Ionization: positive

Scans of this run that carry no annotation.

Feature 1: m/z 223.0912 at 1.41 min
103.076: 4, 113.060: 3, 119.035: 5, 120.060: 3, 121.064: 3, 136.946: 3, 160.995: 3, 166.085: 2, 182.950: 3, 190.959: 3, 205.084: 2, 212.946: 5, 221.048: 3, 223.094: 100

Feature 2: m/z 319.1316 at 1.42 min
95.048: 8, 99.079: 7, 163.144: 6, 178.041: 13, 178.069: 7, 189.022: 7, 189.986: 8, 202.962: 11, 205.029: 10, 217.010: 10, 220.022: 11, 225.043: 8, 229.010: 6, 231.055: 6, 234.948: 7, 250.269: 7, 254.945: 7, 261.125: 14, 273.027: 10, 274.960: 10, 277.052: 6, 283.065: 6, 303.142: 27, 303.196: 8, 314.865: 6, 317.125: 16, 317.208: 16, 319.134: 100

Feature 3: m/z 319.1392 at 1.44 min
96.046: 4, 123.041: 10, 125.096: 4, 145.004: 11, 146.020: 5, 149.974: 4, 160.954: 5, 175.101: 6, 177.089: 5, 184.990: 7, 189.036: 4, 192.061: 6, 197.074: 5, 203.055: 6, 218.863: 6, 221.016: 4, 223.097: 5, 246.984: 5, 261.134: 10, 271.076: 5, 272.952: 4, 272.988: 4, 273.156: 5, 276.040: 7, 278.011: 8, 285.142: 4, 303.086: 4, 317.119: 17, 317.174: 9, 319.139: 100

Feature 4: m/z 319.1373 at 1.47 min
105.033: 7, 139.042: 5, 144.945: 5, 155.898: 4, 156.987: 6, 161.102: 6, 163.041: 5, 173.069: 6, 182.018: 9, 191.012: 5, 193.016: 6, 197.038: 4, 202.075: 10, 204.931: 6, 210.146: 4, 218.156: 4, 229.049: 5, 234.101: 6, 234.959: 8, 243.057: 6, 254.059: 7, 255.050: 5, 259.094: 10, 261.020: 5, 261.127: 6, 303.142: 13, 317.128: 6, 317.229: 10, 319.135: 100

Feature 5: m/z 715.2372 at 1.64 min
124.980: 5, 137.054: 6, 138.055: 6, 163.028: 7, 185.082: 13, 207.066: 6, 249.044: 6, 256.060: 4, 258.039: 7, 263.000: 4, 270.761: 4, 276.936: 4, 285.194: 5, 291.077: 5, 367.098: 9, 368.091: 5, 369.116: 100, 370.123: 16, 371.123: 10, 373.092: 6, 382.123: 7, 383.153: 7, 385.004: 5, 392.918: 6, 397.051: 4, 401.099: 5, 422.880: 4, 440.100: 6, 443.068: 5, 469.171: 5, 513.172: 6, 572.164: 6, 597.034: 4, 621.583: 6, 622.016: 6, 712.221: 6

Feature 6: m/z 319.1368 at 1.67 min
81.066: 4, 86.096: 3, 97.071: 4, 101.048: 2, 107.079: 3, 109.063: 3, 160.990: 2, 173.075: 2, 175.145: 3, 178.057: 4, 180.073: 3, 185.079: 8, 189.011: 3, 207.049: 6, 213.070: 3, 216.974: 4, 217.016: 3, 222.833: 3, 228.115: 4, 238.064: 2, 239.142: 3, 240.167: 3, 241.077: 6, 257.103: 2, 261.131: 5, 263.083: 2, 263.125: 2, 273.073: 2, 280.885: 3, 292.025: 4, 300.721: 2, 301.093: 3, 303.147: 8, 317.151: 2, 317.191: 3, 319.137: 100

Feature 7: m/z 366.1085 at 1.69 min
82.983: 12, 99.976: 8, 117.055: 9, 127.041: 8, 137.057: 7, 143.001: 7, 145.015: 13, 152.054: 9, 153.049: 6, 163.025: 7, 167.061: 7, 175.038: 9, 183.082: 8, 185.081: 33, 189.045: 12, 194.055: 6, 198.070: 7, 207.052: 19, 233.066: 11, 233.145: 11, 237.022: 9, 240.030: 10, 266.015: 6, 273.141: 6, 277.092: 14, 278.094: 9, 279.123: 7, 285.921: 7, 291.089: 11, 306.813: 6, 321.122: 100, 322.135: 8, 323.123: 12, 343.148: 6, 345.134: 9, 346.114: 6

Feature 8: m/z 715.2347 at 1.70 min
137.062: 8, 139.038: 10, 185.083: 12, 206.045: 6, 213.088: 6, 224.108: 8, 277.001: 6, 299.018: 6, 306.057: 5, 367.106: 22, 368.101: 7, 369.032: 5, 369.116: 100, 370.118: 11, 370.140: 9, 371.076: 8, 371.134: 8, 372.125: 6, 399.079: 6, 413.134: 6, 414.900: 6, 430.039: 5, 443.177: 6, 450.111: 6, 483.232: 8, 493.043: 6, 499.129: 8, 505.171: 6, 518.120: 9, 522.973: 7, 573.149: 6, 587.954: 8, 591.631: 5, 640.958: 6, 649.194: 6, 694.220: 6

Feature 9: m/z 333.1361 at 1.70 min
94.042: 5, 122.040: 4, 123.042: 5, 137.061: 47, 138.064: 10, 149.062: 8, 153.073: 4, 160.932: 4, 161.056: 6, 162.054: 5, 165.071: 7, 167.035: 6, 167.069: 100, 168.071: 8, 169.118: 7, 196.994: 5, 199.082: 4, 207.098: 5, 210.064: 4, 211.078: 5, 212.049: 5, 217.035: 5, 217.071: 4, 237.103: 4, 243.098: 14, 249.087: 7, 256.070: 4, 283.065: 4, 283.095: 6, 284.040: 5, 285.104: 6, 287.174: 5, 300.084: 5, 303.124: 16, 310.903: 5, 331.053: 4

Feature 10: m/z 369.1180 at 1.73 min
111.039: 3, 135.119: 4, 137.057: 4, 147.079: 3, 157.088: 4, 163.027: 4, 167.069: 10, 169.091: 4, 183.094: 3, 189.042: 5, 191.073: 3, 207.058: 3, 212.916: 3, 233.067: 5, 243.060: 3, 248.138: 3, 251.087: 3, 261.087: 5, 273.103: 3, 276.074: 4, 277.098: 7, 278.099: 5, 292.944: 4, 295.969: 3, 304.123: 6, 307.209: 5, 310.085: 5, 321.122: 52, 322.128: 13, 323.121: 7, 324.196: 4, 328.001: 4, 350.114: 3, 358.146: 3, 367.095: 6, 369.117: 100

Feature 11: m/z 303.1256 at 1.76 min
122.034: 9, 137.059: 100, 138.062: 13, 153.067: 7, 181.062: 4, 285.113: 4

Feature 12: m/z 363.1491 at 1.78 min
98.976: 6, 124.043: 6, 131.053: 7, 139.078: 7, 153.053: 9, 161.021: 7, 167.069: 100, 169.069: 10, 171.102: 6, 172.080: 8, 181.049: 43, 185.073: 9, 187.032: 6, 187.089: 8, 199.059: 10, 205.045: 6, 210.041: 9, 235.064: 8, 245.046: 7, 266.063: 11, 270.079: 5, 273.113: 5, 278.038: 5, 284.118: 7, 285.119: 6, 286.085: 5, 302.114: 8, 313.107: 6, 314.097: 9, 333.131: 12, 333.942: 9, 339.026: 7, 345.130: 11, 347.205: 9, 355.063: 6, 361.100: 7

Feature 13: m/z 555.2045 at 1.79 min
153.052: 13, 164.032: 6, 181.111: 6, 185.080: 13, 188.999: 6, 200.084: 6, 207.060: 7, 207.085: 6, 209.078: 100, 210.081: 12, 213.058: 7, 214.999: 8, 230.027: 9, 243.013: 7, 249.139: 6, 261.964: 7, 265.141: 6, 275.054: 5, 275.949: 7, 283.135: 9, 288.148: 8, 289.059: 6, 297.135: 7, 299.021: 6, 310.010: 10, 334.136: 6, 337.059: 5, 343.122: 8, 347.065: 10, 358.036: 6, 367.109: 7, 399.080: 6, 406.117: 7, 436.530: 6, 442.141: 6, 494.683: 7

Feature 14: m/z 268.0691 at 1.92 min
87.043: 53, 90.947: 57, 111.954: 45, 113.961: 100, 125.060: 64, 139.117: 40, 140.959: 83, 143.056: 55, 157.048: 45, 158.972: 55, 160.990: 38, 161.124: 51, 163.073: 53, 169.047: 68, 180.064: 51, 183.099: 38, 185.072: 53, 186.011: 49, 189.053: 43, 191.078: 51, 195.993: 60, 201.038: 38, 205.019: 40, 208.976: 51, 209.075: 38, 209.117: 72, 210.087: 49, 210.929: 40, 235.056: 36, 235.122: 45, 237.064: 43, 244.936: 55, 245.042: 38, 254.979: 57, 260.025: 47, 266.136: 40

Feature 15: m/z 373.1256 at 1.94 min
76.970: 8, 87.042: 9, 89.059: 14, 111.050: 11, 133.084: 8, 158.009: 11, 175.111: 8, 177.109: 9, 181.040: 9, 189.113: 8, 199.142: 8, 216.958: 7, 238.053: 10, 259.113: 8, 261.036: 10, 286.860: 11, 290.977: 10, 294.110: 9, 303.093: 10, 321.127: 8, 321.978: 7, 327.040: 10, 339.167: 7, 339.199: 8, 346.002: 9, 348.007: 14, 348.711: 10, 352.055: 9, 352.979: 10, 355.107: 10, 357.210: 66, 358.431: 9, 359.224: 8, 371.154: 8, 371.200: 16, 373.127: 100

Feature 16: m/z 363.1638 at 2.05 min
85.101: 2, 127.078: 2, 138.094: 2, 147.117: 2, 152.082: 2, 162.058: 2, 167.071: 7, 171.037: 4, 181.050: 2, 182.110: 2, 182.935: 2, 184.068: 2, 192.065: 3, 199.022: 2, 199.059: 2, 199.094: 4, 209.068: 3, 222.082: 2, 233.032: 2, 240.085: 3, 254.975: 2, 257.081: 2, 267.048: 2, 286.117: 2, 293.078: 3, 293.134: 2, 301.018: 2, 305.156: 14, 306.156: 4, 317.105: 2, 329.096: 2, 345.115: 2, 346.700: 3, 349.183: 2, 361.113: 2, 363.161: 100

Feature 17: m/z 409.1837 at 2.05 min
83.053: 4, 107.040: 4, 137.055: 4, 142.054: 4, 148.062: 4, 165.065: 5, 173.003: 4, 185.078: 5, 193.078: 4, 223.101: 4, 233.058: 5, 233.072: 5, 237.146: 4, 251.084: 4, 266.159: 5, 273.975: 5, 276.140: 11, 277.096: 9, 278.165: 6, 280.181: 6, 285.057: 6, 303.105: 5, 321.122: 4, 322.129: 4, 327.143: 4, 340.090: 6, 347.107: 6, 352.103: 4, 365.080: 4, 365.146: 40, 365.191: 4, 366.155: 5, 392.187: 9, 407.125: 4, 407.205: 11, 409.186: 100

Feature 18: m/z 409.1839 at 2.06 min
86.093: 3, 104.108: 3, 147.036: 3, 151.073: 4, 177.002: 3, 181.122: 3, 187.021: 3, 189.043: 6, 205.082: 4, 207.049: 5, 219.023: 3, 222.988: 3, 229.076: 4, 231.068: 3, 243.064: 3, 243.090: 4, 251.050: 4, 260.156: 3, 263.137: 3, 266.060: 4, 277.096: 12, 278.162: 7, 290.075: 4, 294.021: 3, 305.082: 3, 319.094: 3, 321.119: 11, 323.095: 5, 365.149: 34, 371.214: 4, 378.102: 3, 391.199: 13, 395.115: 3, 403.132: 3, 407.196: 7, 409.184: 100

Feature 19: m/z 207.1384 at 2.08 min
85.022: 13, 91.054: 8, 99.040: 24, 106.071: 14, 107.075: 12, 107.090: 12, 111.088: 10, 116.062: 9, 119.043: 14, 123.111: 9, 124.085: 8, 125.059: 23, 125.079: 10, 131.105: 9, 146.106: 9, 147.114: 9, 150.031: 14, 156.088: 9, 156.135: 14, 161.137: 14, 163.108: 8, 164.966: 14, 166.958: 15, 168.085: 14, 175.048: 10, 183.013: 12, 189.132: 10, 207.139: 100

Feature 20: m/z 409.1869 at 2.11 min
75.043: 2, 121.105: 2, 136.060: 2, 175.071: 2, 179.066: 2, 184.074: 2, 205.088: 2, 209.078: 3, 215.006: 2, 245.144: 2, 255.126: 2, 278.164: 7, 284.092: 2, 292.036: 2, 303.111: 2, 311.091: 2, 320.124: 2, 328.089: 2, 332.910: 2, 336.067: 2, 339.051: 2, 341.160: 2, 342.174: 2, 357.103: 2, 361.165: 2, 363.129: 2, 364.965: 2, 365.153: 2, 367.013: 2, 368.234: 4, 391.195: 15, 392.200: 2, 393.171: 2, 407.135: 2, 407.192: 10, 409.189: 100

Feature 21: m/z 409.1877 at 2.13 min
82.035: 10, 137.059: 28, 161.064: 12, 162.068: 9, 181.042: 12, 181.091: 17, 192.130: 8, 193.051: 14, 194.093: 12, 194.126: 14, 209.078: 21, 223.098: 10, 225.048: 14, 227.127: 9, 234.113: 10, 239.146: 11, 246.089: 11, 261.069: 15, 265.134: 14, 267.999: 8, 278.162: 39, 281.077: 8, 291.084: 10, 307.082: 10, 313.166: 10, 321.041: 13, 328.242: 8, 331.138: 9, 360.068: 9, 360.129: 8, 364.201: 13, 368.229: 14, 391.192: 100, 392.227: 12, 407.191: 73, 407.243: 20

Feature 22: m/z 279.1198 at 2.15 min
87.044: 6, 115.042: 7, 116.113: 10, 131.086: 6, 149.092: 5, 161.021: 7, 165.053: 11, 169.077: 13, 171.013: 8, 173.077: 6, 174.123: 6, 177.008: 7, 181.090: 6, 181.112: 5, 189.077: 8, 193.049: 6, 195.105: 7, 195.951: 8, 199.062: 10, 210.083: 6, 221.046: 6, 221.091: 6, 223.099: 8, 233.083: 12, 240.032: 7, 241.024: 7, 245.146: 9, 252.165: 5, 256.994: 7, 259.028: 9, 260.051: 5, 263.060: 10, 279.120: 100

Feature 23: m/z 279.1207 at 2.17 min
87.046: 6, 109.028: 6, 121.069: 8, 140.002: 10, 155.066: 9, 161.059: 7, 163.042: 9, 195.908: 4, 198.029: 7, 201.779: 9, 202.057: 6, 204.039: 5, 211.050: 5, 222.043: 8, 222.085: 6, 224.058: 9, 234.070: 14, 236.982: 6, 237.028: 5, 237.093: 5, 238.018: 6, 243.109: 5, 250.148: 5, 251.128: 5, 254.976: 7, 259.027: 13, 263.084: 8, 266.083: 7, 272.084: 5, 277.058: 7, 277.175: 5, 279.118: 100

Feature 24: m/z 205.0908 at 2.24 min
113.036: 2, 121.081: 1, 125.065: 2, 125.995: 1, 126.042: 2, 127.041: 2, 135.047: 4, 139.049: 1, 141.080: 2, 143.001: 1, 145.017: 2, 145.093: 1, 146.077: 1, 147.046: 2, 151.049: 2, 159.029: 2, 161.064: 20, 162.064: 1, 163.031: 5, 164.032: 1, 169.015: 1, 171.074: 2, 173.059: 1, 174.031: 2, 174.961: 2, 181.036: 1, 182.097: 1, 182.125: 2, 183.080: 14, 185.031: 2, 189.023: 1, 189.041: 2, 190.039: 2, 203.058: 2, 205.091: 100

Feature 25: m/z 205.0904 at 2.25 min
123.081: 2, 125.096: 2, 137.014: 3, 139.052: 6, 142.044: 2, 145.009: 3, 148.063: 3, 151.036: 2, 161.066: 17, 163.028: 7, 170.091: 2, 170.122: 2, 173.017: 2, 175.031: 1, 177.046: 3, 183.078: 25, 184.056: 2, 184.081: 3, 187.100: 2, 189.043: 3, 190.043: 2, 205.091: 100

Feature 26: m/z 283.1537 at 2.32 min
98.977: 4, 102.950: 3, 110.012: 4, 115.085: 4, 121.061: 4, 122.074: 4, 129.039: 6, 130.979: 4, 133.088: 5, 134.995: 5, 137.031: 6, 144.960: 4, 151.040: 7, 160.041: 4, 172.083: 4, 173.057: 4, 176.055: 5, 177.128: 5, 192.050: 7, 194.052: 5, 211.090: 4, 217.123: 4, 227.077: 6, 232.094: 4, 235.061: 4, 239.130: 4, 242.079: 3, 244.072: 4, 247.130: 11, 251.086: 26, 254.117: 4, 265.141: 12, 267.173: 9, 268.077: 8, 281.142: 11, 283.151: 100

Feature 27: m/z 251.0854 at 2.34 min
93.070: 13, 109.064: 28, 113.058: 21, 119.084: 15, 129.084: 15, 133.105: 20, 145.088: 15, 147.036: 12, 149.101: 18, 158.016: 26, 160.057: 25, 162.994: 15, 174.061: 15, 177.007: 13, 178.965: 12, 182.999: 12, 188.110: 22, 192.137: 15, 193.061: 31, 194.040: 23, 203.084: 25, 203.123: 17, 206.085: 18, 216.080: 19, 221.049: 18, 222.156: 15, 223.061: 14, 231.068: 18, 232.008: 15, 233.079: 17, 236.986: 32, 248.073: 16, 249.127: 15, 251.089: 100

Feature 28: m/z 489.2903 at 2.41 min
89.059: 46, 101.057: 9, 103.032: 5, 131.068: 8, 133.085: 63, 139.038: 5, 141.049: 5, 145.085: 18, 163.010: 5, 163.095: 7, 177.111: 22, 181.063: 6, 187.097: 5, 189.113: 8, 207.122: 10, 221.141: 6, 222.145: 7, 223.063: 5, 227.156: 5, 232.085: 4, 239.147: 10, 240.153: 4, 255.033: 7, 258.102: 5, 266.170: 5, 277.167: 7, 283.173: 6, 313.168: 5, 315.082: 5, 327.214: 5, 329.021: 5, 329.104: 5, 357.208: 5, 406.148: 5, 453.153: 6, 489.292: 100

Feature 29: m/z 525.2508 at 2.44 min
117.064: 4, 120.964: 4, 127.043: 5, 137.055: 7, 156.008: 4, 161.061: 7, 167.077: 6, 181.083: 4, 209.114: 6, 211.114: 4, 227.103: 5, 240.170: 8, 241.100: 6, 243.081: 6, 267.153: 15, 268.169: 4, 271.063: 5, 271.110: 6, 272.120: 5, 279.043: 4, 281.108: 6, 283.146: 4, 285.024: 20, 293.041: 5, 297.167: 7, 317.139: 5, 431.142: 4, 458.317: 5, 467.247: 9, 468.243: 4, 522.216: 5, 522.290: 8, 522.677: 4, 523.185: 5, 523.272: 9, 525.252: 100

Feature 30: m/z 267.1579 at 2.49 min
84.082: 6, 97.064: 6, 104.076: 4, 105.072: 5, 128.062: 4, 133.085: 5, 136.055: 4, 142.996: 3, 143.084: 6, 146.040: 3, 148.121: 3, 156.070: 3, 159.117: 4, 160.992: 3, 161.062: 4, 163.042: 4, 165.089: 7, 166.096: 3, 175.139: 5, 177.088: 3, 189.098: 4, 200.114: 5, 203.091: 5, 204.105: 4, 207.140: 3, 213.136: 4, 223.108: 4, 229.075: 3, 231.030: 4, 247.024: 3, 249.148: 5, 250.151: 5, 253.090: 4, 256.097: 4, 257.078: 3, 267.157: 100

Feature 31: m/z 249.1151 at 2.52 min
97.022: 1, 105.067: 1, 128.064: 2, 129.068: 2, 131.084: 1, 141.067: 1, 143.084: 1, 145.019: 4, 156.059: 2, 157.065: 6, 159.080: 3, 160.082: 1, 161.064: 5, 161.096: 4, 163.030: 2, 170.069: 2, 171.090: 2, 173.060: 2, 174.068: 2, 175.111: 1, 183.078: 2, 187.075: 5, 188.985: 1, 189.045: 4, 189.094: 3, 198.066: 1, 199.068: 2, 203.070: 2, 204.077: 3, 205.090: 3, 207.053: 3, 227.104: 11, 228.098: 1, 233.066: 6, 234.084: 2, 249.115: 100

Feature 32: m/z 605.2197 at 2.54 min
127.035: 2, 137.059: 2, 159.077: 2, 160.986: 2, 175.057: 3, 177.120: 2, 181.050: 3, 181.074: 2, 217.086: 4, 243.050: 3, 249.113: 7, 250.116: 6, 267.147: 4, 282.108: 4, 293.134: 3, 294.138: 3, 300.094: 3, 305.089: 5, 307.139: 2, 321.129: 4, 323.140: 5, 331.123: 3, 365.200: 3, 397.124: 2, 399.055: 2, 425.036: 2, 428.258: 3, 493.120: 3, 521.184: 2, 590.195: 4, 596.243: 3, 602.211: 11, 602.277: 2, 602.707: 5, 603.222: 5, 605.223: 100

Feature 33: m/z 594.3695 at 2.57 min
89.059: 33, 123.038: 6, 133.085: 30, 145.085: 6, 164.099: 5, 177.111: 10, 181.041: 5, 197.078: 5, 219.105: 13, 233.138: 6, 234.088: 5, 243.117: 5, 247.092: 5, 269.152: 5, 280.004: 5, 291.121: 6, 295.175: 5, 308.121: 6, 309.185: 9, 316.154: 5, 321.135: 6, 327.207: 7, 337.126: 7, 376.154: 5, 401.069: 8, 431.081: 4, 460.163: 8, 478.178: 4, 519.174: 4, 562.172: 6, 566.305: 5, 577.346: 100, 578.348: 29, 579.359: 5, 592.177: 5, 594.371: 88

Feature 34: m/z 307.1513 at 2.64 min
108.076: 5, 117.090: 4, 120.048: 7, 137.113: 6, 154.980: 4, 167.063: 16, 168.088: 4, 174.060: 4, 174.091: 5, 186.064: 5, 189.074: 6, 193.083: 4, 202.122: 5, 204.066: 7, 204.984: 4, 209.117: 7, 215.985: 8, 218.098: 5, 222.064: 15, 233.205: 6, 240.108: 9, 241.073: 8, 246.062: 6, 247.072: 5, 251.126: 4, 255.120: 9, 267.029: 5, 269.035: 4, 276.127: 6, 286.137: 5, 289.074: 7, 289.276: 6, 300.166: 6, 302.078: 5, 305.143: 6, 307.153: 100

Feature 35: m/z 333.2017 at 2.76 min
87.042: 9, 89.058: 100, 101.059: 25, 102.065: 19, 107.067: 10, 108.062: 8, 127.077: 10, 133.086: 84, 139.086: 10, 145.087: 53, 146.087: 11, 148.082: 6, 150.089: 6, 160.984: 7, 161.067: 9, 161.096: 25, 167.067: 11, 170.102: 7, 177.112: 25, 192.115: 12, 195.125: 11, 220.141: 6, 227.102: 9, 233.143: 12, 239.145: 8, 259.076: 7, 262.097: 8, 266.151: 6, 277.163: 7, 286.100: 7, 287.129: 7, 313.073: 8, 313.144: 14, 315.049: 10, 317.058: 7, 327.200: 10

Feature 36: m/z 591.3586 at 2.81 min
87.043: 14, 89.058: 64, 103.037: 14, 131.067: 8, 133.086: 80, 167.066: 5, 175.096: 9, 177.111: 42, 178.113: 6, 197.038: 9, 197.079: 10, 205.087: 5, 208.042: 6, 221.135: 19, 233.080: 6, 265.166: 12, 269.191: 5, 285.067: 5, 293.127: 6, 307.149: 6, 308.157: 6, 309.200: 6, 319.115: 15, 320.131: 6, 325.158: 6, 336.150: 9, 353.212: 22, 374.187: 15, 397.242: 7, 419.139: 7, 459.280: 6, 485.304: 7, 532.177: 5, 547.330: 5, 589.172: 6, 591.361: 100

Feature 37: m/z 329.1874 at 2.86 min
89.058: 46, 90.063: 11, 133.082: 35, 135.080: 17, 137.062: 18, 144.077: 78, 153.092: 15, 163.076: 21, 163.110: 16, 166.088: 100, 177.113: 37, 178.078: 16, 181.066: 22, 188.001: 12, 188.106: 32, 189.084: 11, 191.035: 11, 199.076: 23, 209.083: 11, 211.078: 14, 214.076: 15, 219.081: 17, 223.095: 11, 225.095: 12, 237.096: 38, 241.086: 14, 244.115: 15, 251.131: 14, 257.155: 12, 275.026: 13, 275.067: 16, 295.128: 25, 311.089: 14, 311.123: 66, 327.167: 11, 327.210: 20

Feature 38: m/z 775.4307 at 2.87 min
89.060: 1, 133.085: 1, 754.452: 1, 771.479: 3, 772.479: 2, 775.431: 100

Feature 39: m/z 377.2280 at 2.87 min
87.044: 12, 89.059: 100, 90.062: 6, 101.058: 14, 131.069: 7, 133.085: 89, 134.089: 5, 139.086: 9, 145.085: 19, 151.094: 5, 155.100: 7, 161.100: 9, 170.104: 8, 177.112: 43, 183.110: 8, 189.113: 14, 192.118: 4, 195.122: 9, 214.131: 6, 221.135: 9, 233.139: 4, 239.149: 6, 283.177: 6, 327.202: 9, 339.202: 6, 371.234: 8

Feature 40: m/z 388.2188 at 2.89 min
87.042: 13, 89.058: 100, 101.059: 11, 107.070: 4, 133.087: 66, 134.091: 7, 144.077: 7, 145.087: 14, 151.096: 5, 159.080: 8, 166.090: 13, 172.089: 23, 175.098: 5, 177.114: 19, 181.094: 7, 187.102: 4, 188.100: 5, 191.072: 5, 195.114: 4, 203.106: 8, 215.123: 5, 217.102: 7, 221.140: 6, 225.121: 5, 261.146: 5, 273.132: 5, 305.158: 29, 306.159: 5, 317.155: 10, 322.188: 5, 349.182: 29, 361.183: 21, 377.729: 6, 388.218: 11
